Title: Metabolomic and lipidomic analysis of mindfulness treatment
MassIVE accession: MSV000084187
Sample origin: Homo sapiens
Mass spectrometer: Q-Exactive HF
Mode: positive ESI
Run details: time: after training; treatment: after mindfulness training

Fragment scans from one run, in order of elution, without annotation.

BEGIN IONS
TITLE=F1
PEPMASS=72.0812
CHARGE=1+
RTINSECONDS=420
53.0393 5
55.0549 100
56.0502 13
57.0580 51
72.0813 94
END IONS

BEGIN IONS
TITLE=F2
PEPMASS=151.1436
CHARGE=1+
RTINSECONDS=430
76.0763 100
END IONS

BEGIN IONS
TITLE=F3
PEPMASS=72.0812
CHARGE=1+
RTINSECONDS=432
53.0393 6
55.0550 100
56.0502 13
57.0580 47
72.0814 100
END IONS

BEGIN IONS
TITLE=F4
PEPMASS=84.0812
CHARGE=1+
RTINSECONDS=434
55.4571 2
56.0502 23
81.2078 2
84.0813 100
END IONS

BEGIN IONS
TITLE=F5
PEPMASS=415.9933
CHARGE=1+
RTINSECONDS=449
169.9856 100
251.9885 20
333.9918 22
END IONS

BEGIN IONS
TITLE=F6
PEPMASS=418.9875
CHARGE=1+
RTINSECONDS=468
90.9770 7
104.9926 100
172.9797 12
186.9952 56
254.9827 23
268.9980 29
END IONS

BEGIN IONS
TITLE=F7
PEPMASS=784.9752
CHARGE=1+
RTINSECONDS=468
128.9534 100
292.9591 41
374.9618 7
456.9652 10
538.9684 11
END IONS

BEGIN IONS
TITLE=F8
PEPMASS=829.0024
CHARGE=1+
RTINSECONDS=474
104.9926 100
172.9797 4
186.9952 99
254.9822 14
268.9981 88
351.0016 7
418.9889 12
433.0043 30
500.9911 20
515.0076 30
END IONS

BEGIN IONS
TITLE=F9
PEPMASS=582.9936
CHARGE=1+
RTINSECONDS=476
90.9770 4
104.9926 100
172.9795 8
186.9952 71
254.9825 24
268.9981 74
351.0018 6
418.9886 12
433.0039 10
END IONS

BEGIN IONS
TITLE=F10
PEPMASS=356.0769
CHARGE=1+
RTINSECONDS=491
134.0187 100
245.0481 20
356.0774 13
END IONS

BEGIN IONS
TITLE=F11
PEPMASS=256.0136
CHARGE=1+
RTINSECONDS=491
62.9824 25
134.0188 100
174.0113 19
END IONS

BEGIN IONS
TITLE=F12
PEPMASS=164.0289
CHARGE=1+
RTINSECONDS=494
62.9824 90
120.0033 100
164.0292 62
END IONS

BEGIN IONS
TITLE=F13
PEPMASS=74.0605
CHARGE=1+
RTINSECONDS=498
56.0502 100
57.0342 25
74.0606 88
END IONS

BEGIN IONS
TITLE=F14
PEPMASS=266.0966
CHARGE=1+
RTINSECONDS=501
125.0210 55
128.9534 27
184.0944 100
END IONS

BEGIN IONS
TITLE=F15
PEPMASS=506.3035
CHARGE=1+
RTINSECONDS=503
125.0210 29
184.0943 100
345.1993 28
END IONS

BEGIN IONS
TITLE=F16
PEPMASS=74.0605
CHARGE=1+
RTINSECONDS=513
56.0502 88
57.0342 22
74.0606 100
END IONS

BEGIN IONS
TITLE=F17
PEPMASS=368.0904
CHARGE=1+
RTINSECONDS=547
191.0399 15
200.0404 100
368.0916 15
END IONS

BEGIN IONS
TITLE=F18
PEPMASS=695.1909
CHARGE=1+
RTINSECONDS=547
191.0401 100
359.0909 27
381.0722 8
527.1420 33
549.1220 4
695.1961 4
END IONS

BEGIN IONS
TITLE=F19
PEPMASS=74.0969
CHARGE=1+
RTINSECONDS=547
56.0501 12
57.0342 2
57.0534 1
74.0970 100
END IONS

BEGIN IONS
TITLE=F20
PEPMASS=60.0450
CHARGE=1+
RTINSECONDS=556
52.3661 1
54.6133 1
57.8292 1
60.0451 100
END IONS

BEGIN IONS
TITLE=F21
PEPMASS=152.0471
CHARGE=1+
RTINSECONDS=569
58.0659 35
59.0737 31
79.0626 2
124.0759 2
152.0472 100
END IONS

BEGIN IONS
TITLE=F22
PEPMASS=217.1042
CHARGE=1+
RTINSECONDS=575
69.0958 2
74.0656 2
84.0812 3
138.0037 2
157.0973 2
158.0812 4
164.8909 2
177.1709 2
209.9776 4
217.1048 100
END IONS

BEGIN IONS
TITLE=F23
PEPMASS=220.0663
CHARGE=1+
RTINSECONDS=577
87.9774 20
159.0504 31
177.0609 100
203.0402 16
220.0667 86
END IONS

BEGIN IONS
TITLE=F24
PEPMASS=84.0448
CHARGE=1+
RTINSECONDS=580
56.0502 28
63.3248 1
84.0449 100
END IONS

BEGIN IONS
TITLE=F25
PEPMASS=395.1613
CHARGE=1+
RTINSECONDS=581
177.0609 22
220.0666 100
319.0802 6
365.3957 6
END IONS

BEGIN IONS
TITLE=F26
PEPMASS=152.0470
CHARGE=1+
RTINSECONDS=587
58.0658 30
59.0737 28
136.0733 1
152.0472 100
END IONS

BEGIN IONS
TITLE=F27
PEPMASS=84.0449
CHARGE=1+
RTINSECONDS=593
56.0502 30
84.0449 100
END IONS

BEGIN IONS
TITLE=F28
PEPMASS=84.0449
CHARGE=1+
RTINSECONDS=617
56.0502 33
84.0449 100
END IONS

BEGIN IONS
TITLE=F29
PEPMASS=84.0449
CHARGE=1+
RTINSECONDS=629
56.0502 27
66.9188 2
84.0449 100
END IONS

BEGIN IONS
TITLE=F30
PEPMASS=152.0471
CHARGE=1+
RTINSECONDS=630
58.0659 35
59.0736 28
60.0123 1
134.0607 2
152.0472 100
END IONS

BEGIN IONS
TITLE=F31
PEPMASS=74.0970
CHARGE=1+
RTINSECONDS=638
56.0502 12
57.0343 1
59.0639 1
71.0119 1
74.0970 100
END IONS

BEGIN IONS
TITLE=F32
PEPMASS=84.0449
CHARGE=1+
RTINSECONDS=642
55.5895 1
56.0502 34
56.5643 1
61.2560 1
68.5712 1
72.2526 1
72.3531 1
84.0449 100
END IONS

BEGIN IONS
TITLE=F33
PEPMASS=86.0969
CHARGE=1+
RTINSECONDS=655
62.8231 2
69.0705 13
86.0969 100
END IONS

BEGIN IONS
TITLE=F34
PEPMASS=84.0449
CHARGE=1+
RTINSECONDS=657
56.0502 24
84.0449 100
END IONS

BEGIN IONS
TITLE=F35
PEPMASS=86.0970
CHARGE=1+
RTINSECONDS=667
58.0660 2
69.0346 2
69.0705 13
86.0970 100
END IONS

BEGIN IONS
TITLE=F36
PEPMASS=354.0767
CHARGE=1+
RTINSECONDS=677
57.9202 3
62.9824 11
172.0343 32
192.0243 12
207.8061 13
216.0240 4
234.0349 100
307.7532 3
340.1243 3
354.0759 20
END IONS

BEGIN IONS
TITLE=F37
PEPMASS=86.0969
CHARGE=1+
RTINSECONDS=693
58.0661 2
69.0706 10
86.0969 100
END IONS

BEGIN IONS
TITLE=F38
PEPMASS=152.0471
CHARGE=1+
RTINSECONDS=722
58.0658 37
59.0737 32
74.0243 3
83.0610 1
124.0765 2
152.0471 100
END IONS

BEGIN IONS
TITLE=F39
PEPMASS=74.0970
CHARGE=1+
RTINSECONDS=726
56.0502 14
57.0342 4
57.0454 1
74.0970 100
END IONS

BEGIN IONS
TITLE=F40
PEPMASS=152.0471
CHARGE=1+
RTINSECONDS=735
58.0659 36
59.0737 27
74.0244 2
95.0604 1
152.0472 100
END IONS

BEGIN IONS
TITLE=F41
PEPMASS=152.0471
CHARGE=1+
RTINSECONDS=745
58.0659 30
59.0737 27
74.0242 1
117.8756 1
152.0472 100
END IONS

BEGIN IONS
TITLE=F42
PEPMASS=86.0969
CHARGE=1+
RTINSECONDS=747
58.0658 3
69.0706 11
86.0969 100
END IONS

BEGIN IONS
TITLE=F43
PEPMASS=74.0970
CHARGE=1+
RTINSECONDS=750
56.0502 11
57.0342 3
57.0456 1
74.0970 100
END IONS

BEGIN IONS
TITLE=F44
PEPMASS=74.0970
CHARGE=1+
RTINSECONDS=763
56.0502 11
57.0342 1
57.0455 1
57.0535 1
74.0971 100
END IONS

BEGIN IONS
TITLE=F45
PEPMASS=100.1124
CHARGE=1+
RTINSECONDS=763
55.0550 50
83.0242 8
83.0609 7
83.0861 100
100.1122 25
END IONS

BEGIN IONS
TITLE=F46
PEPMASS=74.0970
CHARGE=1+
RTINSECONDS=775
56.0502 12
57.0344 3
57.0453 1
57.0535 1
74.0970 100
END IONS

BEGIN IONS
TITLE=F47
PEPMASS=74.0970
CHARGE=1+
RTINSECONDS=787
56.0502 16
57.0341 5
57.0455 2
57.0535 2
74.0970 100
END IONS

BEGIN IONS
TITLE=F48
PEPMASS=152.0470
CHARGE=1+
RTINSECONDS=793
58.0659 39
59.0737 27
124.0753 2
134.0602 1
152.0471 100
END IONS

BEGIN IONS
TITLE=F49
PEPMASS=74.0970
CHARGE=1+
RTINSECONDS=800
55.0116 1
56.0502 16
57.0342 3
57.0454 4
57.0536 1
74.0970 100
END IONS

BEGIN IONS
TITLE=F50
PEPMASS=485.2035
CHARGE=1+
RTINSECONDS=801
177.0608 100
331.1324 17
485.2039 21
END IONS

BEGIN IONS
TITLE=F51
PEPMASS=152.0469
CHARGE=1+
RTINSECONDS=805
58.0658 34
59.0737 28
74.0245 1
152.0472 100
END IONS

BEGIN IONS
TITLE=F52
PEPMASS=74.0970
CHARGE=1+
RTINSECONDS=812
56.0502 13
57.0341 2
57.0453 1
57.0535 1
74.0970 100
END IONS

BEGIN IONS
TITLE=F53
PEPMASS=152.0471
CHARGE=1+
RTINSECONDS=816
58.0659 35
59.0736 33
152.0472 100
END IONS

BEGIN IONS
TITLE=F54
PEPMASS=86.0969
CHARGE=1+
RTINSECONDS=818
58.0657 4
69.0704 11
86.0969 100
END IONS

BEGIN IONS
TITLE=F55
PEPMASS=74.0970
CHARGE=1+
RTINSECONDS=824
55.9877 1
56.0502 17
57.0343 3
57.0454 1
57.0534 1
74.0970 100
END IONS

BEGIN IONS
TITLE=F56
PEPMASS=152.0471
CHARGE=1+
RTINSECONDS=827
58.0659 36
59.0737 30
92.0285 1
131.9303 1
152.0472 100
END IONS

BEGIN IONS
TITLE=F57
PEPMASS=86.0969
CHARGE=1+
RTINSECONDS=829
58.0658 3
69.0341 2
69.0705 13
86.0969 100
END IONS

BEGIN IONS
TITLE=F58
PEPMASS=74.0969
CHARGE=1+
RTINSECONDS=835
56.0502 21
57.0341 5
57.0455 2
61.7985 1
74.0970 100
END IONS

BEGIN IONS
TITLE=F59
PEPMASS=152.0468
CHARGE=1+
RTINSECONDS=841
58.0659 31
59.0737 29
124.0757 2
134.0600 2
152.0472 100
END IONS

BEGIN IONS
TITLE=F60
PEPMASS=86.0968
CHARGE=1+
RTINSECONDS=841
62.9334 2
69.0341 5
69.0704 14
86.0969 100
END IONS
